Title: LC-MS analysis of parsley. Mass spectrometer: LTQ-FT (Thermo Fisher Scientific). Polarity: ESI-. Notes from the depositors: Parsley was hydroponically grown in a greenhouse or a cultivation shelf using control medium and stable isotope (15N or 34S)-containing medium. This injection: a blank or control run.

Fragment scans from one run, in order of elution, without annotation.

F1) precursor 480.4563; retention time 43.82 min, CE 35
219.0412(238) 280.9383(421) 291.1473(641) 384.0952(354) 390.1563(523) 434.3665(999)
435.3237(522) 436.0741(365) 438.0666(300) 448.3744(744) 459.0599(403) 461.8468(610)
463.3616(229) 470.9752(443)

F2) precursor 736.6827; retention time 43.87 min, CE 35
350.8920(200) 493.8041(197) 651.9049(479) 668.4972(249) 670.5711(815) 690.4925(999)
691.5682(139) 693.0850(395) 704.9335(944) 710.4526(295) 716.4321(201) 717.0820(249)
718.6396(304)

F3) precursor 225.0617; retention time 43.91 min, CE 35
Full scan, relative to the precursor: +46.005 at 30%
181.1043(13) 203.1507(18) 204.9695(29) 207.1162(999) 209.0296(135)

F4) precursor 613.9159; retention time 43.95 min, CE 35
340.0348(151) 498.1874(198) 517.8121(274) 529.1209(626) 541.4774(583) 545.8179(188)
570.9772(104) 581.4481(540) 585.3370(639) 595.9051(999) 604.5214(468)

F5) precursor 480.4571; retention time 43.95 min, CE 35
278.1355(498) 331.2775(467) 367.3905(357) 392.2312(266) 396.3776(693) 406.9928(532)
411.1208(812) 418.8185(433) 435.7390(725) 436.9859(999) 457.8575(702) 461.7698(812)
462.8875(727) 471.2617(328)

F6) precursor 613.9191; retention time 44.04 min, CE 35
379.0864(356) 441.1066(279) 529.8506(372) 536.1848(210) 541.4510(155) 545.8033(156)
567.7311(999) 569.5125(429) 575.5616(590) 577.5319(163) 582.0340(523) 586.2016(145)
590.7000(286) 595.9786(542)

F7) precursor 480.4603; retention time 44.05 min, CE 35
210.9144(128) 349.9018(79) 395.1363(136) 404.9601(131) 411.8158(90) 419.9174(127)
422.1729(79) 434.0105(999) 435.1176(355) 449.5497(295) 456.8349(146) 460.9922(342)
462.1363(168) 463.1285(331)

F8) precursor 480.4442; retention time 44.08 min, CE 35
280.8569(999) 305.2707(243) 390.0432(462) 401.2932(353) 409.1147(376) 413.8667(386)
420.2118(245) 433.2970(303) 434.9332(757) 437.2174(320) 444.4310(757) 462.0759(876)
472.2382(378) 476.8470(466)

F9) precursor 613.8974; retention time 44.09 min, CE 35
391.8414(304) 427.1292(261) 472.1102(321) 511.5245(410) 521.2898(324) 551.8749(447)
563.5738(669) 567.4830(999) 568.2260(600) 570.2422(608) 605.0146(474)

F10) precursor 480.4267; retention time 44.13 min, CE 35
169.0744(212) 218.9220(222) 315.3822(250) 346.9288(196) 351.2738(357) 392.9103(284)
429.4417(340) 433.9118(999) 435.0706(518) 435.8937(415) 444.2150(327) 460.1158(501)
461.2152(769) 463.3271(330)

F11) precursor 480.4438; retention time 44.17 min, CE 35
182.0767(94) 193.1251(165) 304.2809(294) 333.1672(240) 405.1028(458) 409.3007(94)
418.8708(573) 423.2915(139) 433.9163(999) 435.1712(224) 435.8632(237) 436.9417(704)
443.6664(158) 462.0758(927)

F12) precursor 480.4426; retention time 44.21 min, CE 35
262.1528(163) 265.1352(202) 341.3549(184) 409.1122(376) 412.0612(282) 423.7236(154)
433.8641(999) 434.8497(685) 435.4541(311) 437.3708(933) 459.9107(173) 461.8482(783)
463.0135(599) 471.4121(173)

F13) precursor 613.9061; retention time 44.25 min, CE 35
200.8837(233) 368.1992(429) 409.4634(638) 450.0604(217) 464.9244(299) 551.7941(445)
559.4498(999) 568.0173(718) 568.6486(400) 591.1098(492) 595.7092(278) 597.7170(963)
604.2075(445) 605.9035(653)

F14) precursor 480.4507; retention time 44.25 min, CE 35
302.2010(295) 360.3341(179) 362.0513(325) 394.0836(179) 401.7193(176) 407.0073(170)
413.2382(235) 434.2172(461) 435.4255(353) 437.2881(258) 443.9337(289) 462.1342(999)
463.1118(378) 465.9791(349)

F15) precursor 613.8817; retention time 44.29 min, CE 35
261.2131(200) 430.9540(605) 433.0864(745) 525.1249(135) 567.7709(124) 569.8165(999)
592.6896(91) 605.1996(201)

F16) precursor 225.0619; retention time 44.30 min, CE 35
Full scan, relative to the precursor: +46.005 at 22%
181.1460(12) 205.0635(21) 207.0352(999) 209.0938(104)

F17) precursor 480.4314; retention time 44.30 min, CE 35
305.0060(181) 331.0661(423) 334.0132(513) 396.8550(250) 410.0700(195) 417.1367(181)
419.0913(589) 422.8440(613) 427.1446(470) 435.0014(345) 441.5408(999) 462.0147(206)
471.2747(302) 473.2150(235)

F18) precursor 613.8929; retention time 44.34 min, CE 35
385.9962(375) 502.2546(654) 517.2125(311) 545.6529(328) 547.7951(488) 549.2791(656)
567.7425(779) 570.9617(641) 571.9802(999) 572.6633(402) 578.0867(309) 596.0076(369)
605.0991(466) 606.6166(263)

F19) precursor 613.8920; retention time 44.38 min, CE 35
465.3616(163) 477.9204(80) 519.8206(407) 526.8265(224) 567.8069(246) 569.3859(611)
581.4827(999) 586.5314(175) 591.1231(250) 596.0199(728)

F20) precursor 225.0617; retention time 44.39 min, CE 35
179.0549(10) 205.0235(14) 207.1357(999) 209.0206(103)

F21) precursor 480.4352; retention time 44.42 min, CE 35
169.2137(140) 205.1177(131) 331.0148(186) 401.1324(130) 418.4468(334) 420.1395(408)
421.3749(277) 428.8225(132) 434.0780(412) 435.4946(847) 461.1609(999) 462.3279(975)
463.2601(275) 464.0034(201)

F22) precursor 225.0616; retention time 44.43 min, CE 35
181.0302(18) 207.1038(999) 208.8846(110)

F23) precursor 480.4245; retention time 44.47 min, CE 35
246.2352(170) 331.7935(286) 367.9963(170) 390.2084(112) 409.0892(80) 423.4451(210)
433.9930(503) 435.0940(288) 435.9165(999) 444.1742(145) 456.8200(113) 461.7516(319)
463.2273(272) 470.9259(139)

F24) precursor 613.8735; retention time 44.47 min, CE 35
371.3245(648) 409.3160(182) 489.9773(263) 496.5169(487) 508.1006(196) 527.4269(999)
539.9378(492) 545.8015(455) 561.3344(848) 567.9998(705) 569.8055(799) 585.1505(330)
595.9691(428) 604.3927(763)

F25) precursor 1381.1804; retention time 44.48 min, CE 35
1315.6370(999)

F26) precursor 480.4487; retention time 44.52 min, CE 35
335.1497(180) 370.2079(213) 380.2035(141) 414.9529(129) 418.4944(220) 419.4168(153)
420.2960(230) 433.7503(364) 436.2032(726) 438.2311(93) 444.8534(208) 457.5533(352)
461.9431(999) 462.9751(238)

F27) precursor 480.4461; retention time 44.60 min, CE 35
168.8297(147) 217.1328(153) 344.9526(224) 395.3363(114) 411.9954(227) 433.2774(114)
434.1369(487) 436.0674(152) 436.6700(255) 443.0367(114) 452.9828(369) 457.6516(134)
462.9046(999) 465.9334(208)

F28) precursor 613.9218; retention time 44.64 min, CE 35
261.9871(786) 446.0215(292) 471.0847(186) 500.2801(141) 529.9444(214) 533.1733(999)
565.2918(771) 567.7470(961) 569.5182(247) 591.0309(408) 593.6498(541) 595.7066(487)
596.9754(402)

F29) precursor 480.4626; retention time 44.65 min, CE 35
336.2687(352) 337.2367(111) 384.0008(430) 393.0961(119) 412.8446(302) 416.8718(325)
420.8595(427) 435.2166(772) 437.3643(194) 454.2931(177) 457.3221(411) 460.2154(208)
461.8997(999) 462.8806(275)

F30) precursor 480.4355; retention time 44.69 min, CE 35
281.1251(222) 372.3282(256) 390.1716(999) 392.4139(168) 410.4565(113) 430.4405(670)
433.1306(211) 434.0737(752) 436.6955(91) 441.9419(113) 444.7157(610) 451.0897(124)
453.5187(352) 462.1097(452)

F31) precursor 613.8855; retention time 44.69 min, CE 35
285.2065(313) 304.2032(611) 357.9492(141) 512.3236(154) 521.7381(104) 525.8747(454)
561.2913(278) 569.4700(447) 590.2228(497) 594.6558(630) 595.9180(999) 596.8786(253)

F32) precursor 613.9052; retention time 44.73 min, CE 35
384.8776(367) 411.3774(225) 483.0394(160) 516.2075(261) 527.7368(342) 530.3408(199)
551.8141(329) 567.2552(185) 569.5068(817) 575.3114(342) 595.9415(212) 605.3887(999)

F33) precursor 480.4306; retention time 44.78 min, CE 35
344.8922(225) 364.9366(150) 384.2773(262) 392.1205(262) 394.8082(114) 406.8727(158)
419.1461(256) 433.9596(422) 435.8965(681) 440.1524(124) 461.8452(999) 463.1458(166)
465.7530(440) 471.3552(321)

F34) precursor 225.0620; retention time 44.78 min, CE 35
181.1431(15) 205.0919(12) 207.1471(999) 208.9955(72)

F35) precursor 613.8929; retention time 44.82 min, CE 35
369.2349(346) 379.1414(345) 420.0228(240) 431.8897(262) 482.1171(789) 539.5479(473)
543.4095(736) 563.5521(300) 567.5130(990) 568.2082(999) 581.5687(347) 588.6725(283)
596.2629(304) 598.9683(917)

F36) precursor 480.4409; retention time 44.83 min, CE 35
237.1317(121) 259.2816(139) 341.2253(230) 383.9940(309) 407.1811(155) 421.2726(114)
432.1486(105) 432.7846(163) 434.1737(370) 435.1235(999) 440.3306(414) 462.0273(427)
463.2536(596) 471.1174(522)

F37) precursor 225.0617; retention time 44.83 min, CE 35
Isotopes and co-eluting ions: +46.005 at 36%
207.0139(999) 209.0367(68)

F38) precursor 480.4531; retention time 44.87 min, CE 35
219.1275(399) 251.1425(276) 281.0849(347) 312.8678(445) 368.9003(317) 378.0717(653)
387.2319(519) 392.6771(707) 401.4580(228) 423.0035(240) 433.9662(999) 443.9914(478)
461.6804(626) 471.8324(278)

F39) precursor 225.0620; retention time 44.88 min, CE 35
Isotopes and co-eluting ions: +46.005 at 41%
179.0367(13) 181.0260(10) 207.0978(999) 208.9035(56)

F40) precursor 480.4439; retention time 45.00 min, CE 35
281.0405(290) 389.9873(999) 394.3997(575) 406.9605(491) 413.1181(457) 434.1969(679)
435.4003(452) 436.1681(309) 444.2104(408) 460.1659(267) 462.7322(428) 463.3781(455)
470.8393(521) 471.8357(344)

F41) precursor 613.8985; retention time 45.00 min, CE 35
325.9338(95) 344.3870(100) 461.2281(116) 507.8375(122) 523.2710(269) 530.0132(277)
549.3810(171) 567.8062(999) 574.3769(122) 576.1266(174) 577.8049(157) 582.3511(249)
585.4332(362) 605.0803(495)

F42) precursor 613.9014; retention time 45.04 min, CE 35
340.2242(155) 462.0560(261) 496.4449(124) 512.7573(64) 533.4454(64) 539.8274(799)
558.1210(94) 577.0485(341) 591.0615(771) 592.3068(999) 595.8373(455) 613.9034(257)

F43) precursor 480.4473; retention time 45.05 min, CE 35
269.0637(999) 329.2333(187) 370.3734(139) 372.0760(336) 379.2313(331) 380.9200(231)
392.3762(560) 423.0039(345) 434.0722(786) 444.3381(140) 461.1514(509) 461.7660(264)
462.4169(185) 463.0544(495)

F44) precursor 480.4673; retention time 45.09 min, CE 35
319.2589(497) 363.9791(233) 380.0857(179) 384.1784(263) 411.9324(887) 433.8272(434)
434.8199(180) 435.8182(652) 437.1030(707) 457.8122(267) 461.6727(999) 462.8736(296)
468.3694(471) 471.3210(685)

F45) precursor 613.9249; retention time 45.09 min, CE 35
327.9073(158) 398.8737(173) 492.7193(108) 521.0799(149) 526.8983(310) 545.9725(128)
568.0771(148) 570.2849(370) 577.3193(300) 582.9432(321) 584.2634(147) 585.6024(99)
595.2719(407) 596.2756(999)

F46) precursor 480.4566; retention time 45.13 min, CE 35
283.1883(255) 392.2706(269) 397.1915(267) 411.8719(168) 417.7531(269) 420.7929(408)
435.1167(240) 436.0130(999) 437.0880(801) 442.8665(181) 460.3424(473) 460.9810(206)
461.7528(620) 463.2635(624)

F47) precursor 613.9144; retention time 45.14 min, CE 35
302.1408(147) 417.1203(278) 477.5567(156) 480.3246(123) 512.9437(159) 523.8736(206)
540.1053(171) 546.0640(999) 567.8701(135) 590.4846(463)

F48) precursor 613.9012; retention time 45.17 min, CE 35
373.2736(759) 487.8700(158) 517.4174(218) 551.9290(318) 553.4030(161) 567.5291(774)
569.1530(247) 570.1478(632) 574.8340(332) 577.3851(285) 586.2562(163) 590.7418(958)
595.8372(999)

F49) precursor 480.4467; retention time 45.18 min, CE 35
169.0513(230) 332.0266(143) 361.2094(213) 364.2321(273) 366.1178(153) 372.8209(499)
381.1545(153) 424.8309(225) 433.7988(861) 436.6935(594) 440.6813(384) 461.0153(322)
461.9619(999) 463.0812(275)

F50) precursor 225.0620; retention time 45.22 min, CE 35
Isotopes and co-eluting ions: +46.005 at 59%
207.0661(999) 209.0114(37)

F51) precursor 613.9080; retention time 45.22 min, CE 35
336.1635(621) 392.7645(156) 484.2896(839) 545.9117(793) 550.2849(185) 567.6944(870)
568.9764(374) 585.2025(205) 595.8321(999)

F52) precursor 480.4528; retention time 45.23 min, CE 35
280.9670(426) 295.0744(399) 330.8147(367) 383.2760(235) 393.1942(205) 408.1277(338)
417.2560(206) 420.0014(267) 433.8803(999) 435.2719(582) 436.6805(482) 437.3577(265)
438.9665(305) 462.3414(257)

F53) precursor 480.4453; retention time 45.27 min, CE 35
393.0293(104) 395.9994(104) 406.3170(83) 410.4189(220) 419.0612(134) 422.3221(402)
434.1370(999) 435.3205(514) 436.2585(493) 437.0921(111) 440.1382(191) 456.0420(175)
461.4173(494) 462.3586(300)

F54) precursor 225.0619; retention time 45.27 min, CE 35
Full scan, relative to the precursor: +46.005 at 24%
181.0038(23) 207.0374(999) 209.1713(51)

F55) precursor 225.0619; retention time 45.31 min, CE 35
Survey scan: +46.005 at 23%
179.0011(13) 207.0381(999) 208.9124(51)

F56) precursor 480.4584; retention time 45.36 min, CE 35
219.1117(151) 231.0874(141) 237.2729(376) 326.9353(344) 331.8127(178) 390.3412(475)
396.9537(367) 434.0539(412) 435.2714(608) 435.9914(295) 436.9772(172) 444.3429(226)
452.7383(159) 462.1159(999)

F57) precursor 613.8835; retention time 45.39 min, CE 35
363.3644(532) 454.1838(173) 468.0578(205) 517.8112(254) 528.8022(182) 543.5932(92)
567.1688(918) 567.9057(131) 576.3574(252) 577.7332(305) 584.5023(183) 595.7236(999)
597.0887(292) 605.0920(132)

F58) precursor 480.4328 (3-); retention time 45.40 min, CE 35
184.3461(214) 209.1159(175) 219.0125(232) 331.0927(314) 337.1273(275) 418.0301(333)
422.7038(342) 433.9912(277) 436.0337(324) 436.8444(240) 453.2617(425) 460.9898(168)
461.7118(999) 463.1802(574)

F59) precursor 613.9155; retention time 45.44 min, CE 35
410.8790(304) 525.8781(155) 545.3388(125) 546.0566(186) 566.9192(632) 567.9437(951)
569.3438(612) 570.1624(216) 584.1440(353) 594.9205(999)

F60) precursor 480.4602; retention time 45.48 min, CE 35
257.2940(100) 346.0653(141) 383.7706(239) 385.1991(247) 418.2037(380) 434.0909(615)
434.8290(84) 435.7992(707) 441.0992(403) 450.2993(100) 453.1222(748) 461.8455(999)
463.3677(115) 471.0714(316)

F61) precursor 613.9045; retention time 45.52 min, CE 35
313.0877(199) 323.8289(197) 398.1757(214) 517.9325(360) 542.5066(182) 545.6912(248)
567.8156(999) 570.6159(699) 577.6411(200) 581.2415(209) 595.4790(366) 596.1226(452)
603.4349(505) 604.4251(405)

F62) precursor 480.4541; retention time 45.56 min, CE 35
247.9716(247) 280.9277(305) 296.2614(211) 346.2569(198) 349.1387(210) 371.9112(188)
412.8428(267) 434.0321(999) 435.0399(548) 435.8711(680) 441.4341(266) 442.8242(222)
461.3737(456) 463.1094(579)

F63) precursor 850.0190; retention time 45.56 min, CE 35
534.8740(999) 588.0777(891) 732.8341(532) 781.3149(697) 841.1149(847)

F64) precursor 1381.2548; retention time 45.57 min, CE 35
1288.5720(999)

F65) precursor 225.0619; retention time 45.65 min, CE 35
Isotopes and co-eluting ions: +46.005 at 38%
207.0968(999) 208.9627(46)

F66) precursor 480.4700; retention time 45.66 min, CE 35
212.0133(187) 231.0640(198) 280.9700(218) 335.0592(408) 412.8347(233) 418.0416(608)
433.7976(577) 434.9479(832) 445.0741(384) 458.0749(198) 459.9456(347) 461.2448(407)
461.9468(549) 463.0317(999)

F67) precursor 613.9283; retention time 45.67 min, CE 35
236.7970(170) 300.3606(270) 357.3069(143) 426.7456(355) 486.2208(129) 525.4173(229)
533.4009(460) 545.7945(343) 567.1246(648) 568.2056(999) 573.4860(356) 581.4542(734)
595.4771(610)

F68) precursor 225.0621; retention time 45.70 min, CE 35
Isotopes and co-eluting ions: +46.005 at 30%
181.0380(18) 207.0845(999) 208.9982(58)

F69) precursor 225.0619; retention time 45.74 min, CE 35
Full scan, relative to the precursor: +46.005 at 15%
180.8287(11) 205.0826(14) 207.1169(999) 209.0094(42)

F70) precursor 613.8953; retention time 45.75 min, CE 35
352.2687(248) 421.6844(330) 526.0458(486) 550.1098(338) 556.7341(435) 567.1492(999)
567.8861(248) 570.1526(795) 578.1385(409) 586.4278(886) 594.8720(220) 595.8172(872)
597.3203(821) 603.9535(877)

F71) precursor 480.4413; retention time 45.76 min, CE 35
168.9436(192) 218.8500(138) 293.2702(184) 354.4228(154) 383.7466(208) 394.9937(175)
398.4345(190) 408.2776(375) 411.7433(170) 434.1516(999) 460.7447(139) 461.9990(886)
463.1676(430) 471.9030(593)

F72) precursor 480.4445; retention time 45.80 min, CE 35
314.3707(439) 316.9803(445) 390.8767(439) 392.2137(545) 408.2204(999) 419.2237(424)
433.8544(612) 435.1195(908) 436.1028(482) 443.9911(508) 448.8792(649) 450.0085(805)
457.7954(436) 462.2332(475)

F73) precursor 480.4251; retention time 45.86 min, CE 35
168.9807(139) 329.3420(130) 384.0832(113) 412.3078(343) 421.2345(177) 435.1219(138)
436.9947(293) 440.8351(112) 444.3088(121) 449.4839(191) 452.1645(198) 462.1048(999)
463.0925(416) 465.0591(233)

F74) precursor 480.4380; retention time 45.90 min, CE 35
168.8532(499) 397.1698(595) 406.0685(730) 413.1660(999) 417.9572(853) 420.0079(565)
426.8956(488) 432.2365(606) 434.0962(794) 435.7614(816) 443.0497(481) 444.2546(547)
457.1809(467) 471.9950(669)

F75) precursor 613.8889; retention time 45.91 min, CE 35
453.2678(81) 464.1276(204) 479.8660(115) 539.8415(184) 545.6989(138) 550.1534(265)
567.7117(423) 569.3929(127) 570.4556(455) 576.1072(387) 581.5330(158) 595.2275(999)
595.9722(435) 598.9085(732)

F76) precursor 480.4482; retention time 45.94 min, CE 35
384.1606(243) 385.1872(115) 390.9962(351) 395.7968(167) 433.7999(521) 436.4932(156)
438.9024(121) 442.0639(112) 443.0882(154) 458.0237(419) 458.8060(189) 461.9714(999)
465.2183(148) 470.9862(135)

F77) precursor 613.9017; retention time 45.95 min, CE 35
368.2625(237) 401.0846(788) 448.1124(461) 476.2233(278) 499.5733(391) 529.9105(187)
545.6750(643) 550.3808(146) 555.1688(372) 559.1388(186) 578.0417(999) 584.0050(266)
596.3094(478) 597.8814(159)

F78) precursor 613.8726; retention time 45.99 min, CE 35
357.2990(174) 445.9789(378) 525.6298(144) 530.9550(167) 545.7587(299) 567.0729(999)
568.1232(332) 568.9926(402) 569.6621(257) 583.3916(224) 592.0301(208) 593.8640(241)
595.8118(158) 596.6605(485)

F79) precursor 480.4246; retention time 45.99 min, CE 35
364.0576(131) 384.0131(130) 412.0185(139) 412.9058(199) 417.9530(355) 421.1711(130)
433.9257(657) 443.9340(181) 451.2118(173) 452.8890(335) 460.1250(371) 461.9343(410)
463.0221(999) 471.5340(767)

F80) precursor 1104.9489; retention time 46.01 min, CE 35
732.7312(493) 1080.8779(999)

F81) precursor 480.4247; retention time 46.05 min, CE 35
218.9284(218) 290.2100(377) 330.7610(484) 347.2911(254) 380.1620(768) 395.2414(305)
408.0942(342) 423.8500(238) 427.0204(204) 434.1885(553) 449.3340(431) 461.9140(999)
463.0111(553) 471.9701(414)

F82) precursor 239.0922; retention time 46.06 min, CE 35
111.0594(232) 140.8210(111) 155.0949(143) 167.2058(59) 177.0247(65) 181.1326(84)
195.0824(741) 196.9085(72) 211.0139(999) 218.0104(136) 220.9377(264) 223.1398(426)

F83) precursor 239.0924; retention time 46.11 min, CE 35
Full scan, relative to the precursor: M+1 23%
151.0427(70) 156.9658(59) 175.0488(327) 177.1920(54) 194.9908(999) 209.0567(76)
211.1188(609) 220.9931(324) 223.1781(931)

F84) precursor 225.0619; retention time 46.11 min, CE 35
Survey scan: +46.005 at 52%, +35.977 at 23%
180.8528(13) 204.9754(14) 207.0358(999) 209.0009(54)

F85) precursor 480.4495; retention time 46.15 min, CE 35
280.0133(330) 295.3151(335) 385.0805(306) 411.4790(352) 412.3422(240) 416.9502(276)
418.6683(308) 433.6836(815) 434.5131(619) 436.0932(701) 437.2010(330) 444.9883(457)
462.0726(999) 462.8638(531)

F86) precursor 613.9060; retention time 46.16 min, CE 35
332.0905(85) 399.3593(36) 481.2852(75) 494.9156(90) 524.0379(128) 544.5214(124)
556.1707(60) 567.2858(98) 568.2365(101) 573.9593(94) 577.9380(162) 593.2419(65)
595.5583(999)

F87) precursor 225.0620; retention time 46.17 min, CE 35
178.9004(25) 205.0087(13) 207.1491(999) 209.0511(58)

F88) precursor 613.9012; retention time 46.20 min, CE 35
259.2467(107) 429.1419(172) 493.1824(107) 525.9517(185) 528.1519(626) 567.4495(169)
568.3168(321) 577.1591(161) 577.8277(148) 583.3137(353) 589.9246(567) 591.1736(999)
595.8590(185)

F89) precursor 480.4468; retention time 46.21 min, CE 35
169.1478(106) 358.8668(119) 384.2634(107) 392.9176(175) 395.8477(94) 405.0841(122)
427.7626(402) 434.2243(488) 435.8767(570) 442.0680(127) 444.2481(102) 462.1364(999)
462.9615(100) 470.9953(188)

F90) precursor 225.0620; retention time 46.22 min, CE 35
99.0499(12) 181.0480(27) 197.1040(16) 204.9701(17) 207.1192(999) 209.0676(77)

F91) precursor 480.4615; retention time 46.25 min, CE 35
199.0452(288) 281.0032(367) 293.7340(109) 384.0570(159) 412.3264(118) 420.1792(301)
434.0521(882) 436.3835(999) 443.9011(167) 453.8641(200) 459.9439(216) 460.8973(233)
462.1817(416) 463.2798(167)
